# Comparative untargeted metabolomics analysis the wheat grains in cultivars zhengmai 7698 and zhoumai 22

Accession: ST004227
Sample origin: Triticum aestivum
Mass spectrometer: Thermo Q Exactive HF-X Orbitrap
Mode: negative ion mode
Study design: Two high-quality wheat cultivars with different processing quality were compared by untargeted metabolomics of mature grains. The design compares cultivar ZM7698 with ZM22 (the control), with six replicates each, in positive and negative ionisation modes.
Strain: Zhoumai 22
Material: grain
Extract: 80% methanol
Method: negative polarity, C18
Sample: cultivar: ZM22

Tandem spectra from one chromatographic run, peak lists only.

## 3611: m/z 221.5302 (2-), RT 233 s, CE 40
439.681|20 258.297|17 218.012|20 206.024|39 202.917|26
192.928|100 190.999|22 176.936|18 174.920|56 153.032|26
153.018|39 130.287|15 129.470|16 122.350|17 92.995|27
78.958|19 73.418|15 71.013|21 58.917|16 56.319|18

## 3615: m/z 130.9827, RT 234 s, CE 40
92.245|59 65.889|64 62.389|100 57.337|66 56.501|60
52.559|64

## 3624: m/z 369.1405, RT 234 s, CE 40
369.145|100 309.282|31 300.991|39 296.126|30 286.182|28
276.883|33 207.090|38 168.166|28 161.046|32 59.013|28

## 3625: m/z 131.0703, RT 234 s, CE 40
123.993|77 120.063|74 108.093|86 94.788|73 72.861|73
62.360|100

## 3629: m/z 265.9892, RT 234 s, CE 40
237.995|6 219.986|13 219.848|16 176.058|11 150.041|100
133.015|21 132.988|5 131.176|5 130.087|9 108.019|6
81.944|4 59.013|5 51.975|4

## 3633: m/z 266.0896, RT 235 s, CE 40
266.090|82 253.249|5 237.998|6 219.987|15 219.848|17
219.826|5 215.840|53 176.059|9 150.041|100 133.015|25
130.088|14 108.020|11

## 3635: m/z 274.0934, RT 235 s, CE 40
274.097|33 218.907|100 218.881|53 212.094|31 184.027|28
142.979|27

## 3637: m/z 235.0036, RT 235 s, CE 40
235.007|100 197.197|69 175.860|62 171.007|60 130.995|68
76.987|57

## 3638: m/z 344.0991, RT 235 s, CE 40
344.099|100 276.020|46 186.022|74 69.915|55 59.946|50

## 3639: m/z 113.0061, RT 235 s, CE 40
106.269|46 77.504|48 68.995|79 62.389|100 58.611|42
57.520|55 52.369|47

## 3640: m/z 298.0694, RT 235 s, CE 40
216.112|30 216.053|57 189.011|34 112.853|33 78.958|100

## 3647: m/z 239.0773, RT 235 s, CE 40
230.136|18 215.164|83 215.137|100 210.898|47 192.886|19
166.149|20 102.956|86

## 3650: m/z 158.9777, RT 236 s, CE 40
158.979|5 130.983|100 129.018|4 114.988|10 111.008|3
102.988|32 101.024|2 99.008|4 97.065|2 92.995|4
86.993|11 73.029|4 70.998|6 68.994|5

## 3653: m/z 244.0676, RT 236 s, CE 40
244.070|68 216.075|100 214.058|31 188.078|34 75.991|34
67.083|35

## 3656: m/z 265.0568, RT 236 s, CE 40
220.193|76 220.167|100 219.052|34 205.089|36 112.986|76
103.039|45 89.024|64 59.013|75

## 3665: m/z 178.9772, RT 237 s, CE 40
178.977|34 150.953|9 134.987|100 122.958|3 92.995|3
90.997|40 89.023|3 87.008|2 71.013|4 59.013|5

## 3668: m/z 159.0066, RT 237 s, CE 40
130.983|100 129.020|4 114.988|9 111.009|2 102.988|29
101.024|2 99.009|3 92.995|4 86.993|12 85.029|2
73.029|4 71.013|3 70.998|5 68.995|4

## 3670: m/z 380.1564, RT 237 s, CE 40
304.872|40 301.005|55 240.941|38 214.855|41 214.809|100
146.083|49 132.028|45

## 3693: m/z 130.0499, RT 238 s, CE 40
108.353|76 92.242|80 66.786|68 62.395|100 59.766|70
53.337|74

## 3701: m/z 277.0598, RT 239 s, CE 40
259.125|14 217.453|100 105.882|14 90.721|14 82.378|14
80.111|14 65.379|12 64.393|15

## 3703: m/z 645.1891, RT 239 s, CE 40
301.003|100 275.720|27 162.059|27 117.905|24

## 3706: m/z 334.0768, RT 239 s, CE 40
266.094|100 150.043|71 136.138|32 126.865|37

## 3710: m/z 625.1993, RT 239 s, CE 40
549.990|11 427.977|14 401.343|13 377.147|12 300.977|24
223.154|12 215.090|100 215.064|36 194.945|10

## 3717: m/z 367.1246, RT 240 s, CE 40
367.129|100 300.996|53 215.067|39 215.009|33 214.959|61
70.073|32

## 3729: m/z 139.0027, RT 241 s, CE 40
96.874|92 65.914|100 64.017|93

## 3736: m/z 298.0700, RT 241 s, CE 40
298.074|79 291.186|33 140.060|33 96.969|79 85.099|35
78.959|100

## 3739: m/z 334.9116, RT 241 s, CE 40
300.979|29 295.143|23 267.078|86 198.937|46 135.031|100
55.964|21

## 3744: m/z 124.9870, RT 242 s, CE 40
116.434|96 114.558|81 92.864|92 75.499|93 65.626|100
53.873|80 53.824|75 53.571|78

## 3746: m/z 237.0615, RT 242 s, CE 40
219.184|100 159.028|19 152.997|20 103.920|18 78.944|19

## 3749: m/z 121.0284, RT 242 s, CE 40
121.028|100 62.482|13 58.026|6

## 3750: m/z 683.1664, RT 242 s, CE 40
532.055|16 300.998|37 217.187|100 114.063|15 57.965|14

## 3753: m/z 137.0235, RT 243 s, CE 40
127.733|78 100.550|79 63.831|83 62.387|100 58.243|73
51.367|82

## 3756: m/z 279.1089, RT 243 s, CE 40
216.609|100 216.582|99 214.930|34 158.942|23 70.508|26
68.748|22 64.559|22 62.384|25

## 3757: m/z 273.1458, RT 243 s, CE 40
177.077|96 137.116|100 127.042|92 53.963|87

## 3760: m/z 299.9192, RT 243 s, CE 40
221.576|33 221.554|100 216.143|37 216.047|43 215.993|36
54.707|29

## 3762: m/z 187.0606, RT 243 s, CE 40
187.062|17 158.945|13 158.894|31 144.045|14 142.940|14
142.899|28 130.922|20 125.096|100 123.006|12 115.920|11
99.925|25 92.995|11 78.958|16

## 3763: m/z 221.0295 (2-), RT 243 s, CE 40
271.071|12 218.036|15 192.928|100 190.999|16 174.920|57
158.925|15 153.032|22 153.018|61 106.845|11 102.854|12
86.455|14 72.319|13 71.528|12 60.255|14 56.671|11
50.708|14

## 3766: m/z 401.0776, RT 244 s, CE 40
354.026|25 301.002|80 205.019|36 135.032|100 114.986|27

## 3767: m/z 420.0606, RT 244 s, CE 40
420.067|100 347.655|28 219.750|29 96.960|96

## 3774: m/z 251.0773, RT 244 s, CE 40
251.080|100 222.923|65 132.900|47 110.028|54 94.907|48
73.926|54 55.895|56
